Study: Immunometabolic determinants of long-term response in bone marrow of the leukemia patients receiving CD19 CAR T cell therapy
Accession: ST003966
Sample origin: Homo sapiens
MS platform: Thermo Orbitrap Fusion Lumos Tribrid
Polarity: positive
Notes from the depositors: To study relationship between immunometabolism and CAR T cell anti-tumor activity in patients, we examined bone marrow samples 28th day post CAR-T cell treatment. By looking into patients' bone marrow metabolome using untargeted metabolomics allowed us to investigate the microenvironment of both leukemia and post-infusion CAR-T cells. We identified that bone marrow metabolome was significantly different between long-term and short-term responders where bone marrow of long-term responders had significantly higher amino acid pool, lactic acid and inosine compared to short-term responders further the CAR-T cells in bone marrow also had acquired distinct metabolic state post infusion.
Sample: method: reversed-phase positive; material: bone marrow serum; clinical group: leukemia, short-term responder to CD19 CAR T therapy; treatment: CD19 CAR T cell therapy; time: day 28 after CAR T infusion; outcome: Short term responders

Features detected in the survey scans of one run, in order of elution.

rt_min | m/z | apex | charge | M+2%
1.07 | 427.0320 | 7.2e5 | - | -
1.07 | 338.0500 | 7.0e5 | - | -
1.08 | 280.0915 | 3.7e6 | 1 | -
1.08 | 193.1543 | 1.1e6 | - | -
1.08 | 261.0366 | 8.6e5 | - | -
1.09 | 274.0893 | 2.1e6 | - | -
1.09 | 252.1074 | 1.9e6 | 1 | -
1.09 | 146.0809 | 1.7e6 | - | -
1.09 | 323.0111 | 1.6e6 | - | -
1.09 | 121.0718 | 1.5e6 | - | -
1.09 | 129.0655 | 1.3e6 | - | -
1.09 | 223.0922 | 7.6e5 | - | -
1.09 | 245.0741 | 7.3e5 | - | -
1.10 | 140.0680 | 2.7e6 | - | -
1.10 | 309.1291 | 2.3e6 | 1 | -
1.10 | 203.1498 | 2.1e6 | 1 | -
1.10 | 160.0966 | 1.2e6 | - | -
1.10 | 331.1108 | 1.0e6 | - | -
1.11 | 154.0585 | 2.8e6 | - | -
1.11 | 370.0733 | 1.8e6 | 1 | -
1.11 | 249.1556 | 1.1e6 | - | -
1.11 | 176.0405 | 7.2e5 | - | -
1.12 | 181.0083 | 2.1e6 | - | -
1.12 | 365.1051 | 1.2e6 | - | -
1.13 | 142.9479 | 1.2e6 | - | -
1.14 | 427.0951 | 3.2e6 | 1 | 10
1.14 | 449.0770 | 1.4e6 | 1 | 8
1.14 | 471.0588 | 7.4e5 | - | -
1.14 | 320.0829 | 7.2e5 | - | -
1.14 | 126.1364 | 6.7e5 | - | -
1.15 | 276.1189 | 3.0e6 | 1 | -
1.15 | 298.1012 | 1.4e6 | 1 | -
1.15 | 145.0495 | 1.0e6 | - | -
1.16 | 192.1230 | 2.3e6 | 1 | -
1.16 | 160.0345 | 2.2e6 | - | -
1.16 | 142.9480 | 1.3e6 | - | -
1.17 | 223.0638 | 1.4e6 | - | -
1.17 | 527.1581 | 1.1e6 | 1 | -
1.18 | 339.9960 | 1.3e6 | - | -
1.18 | 341.9939 | 1.3e6 | - | -
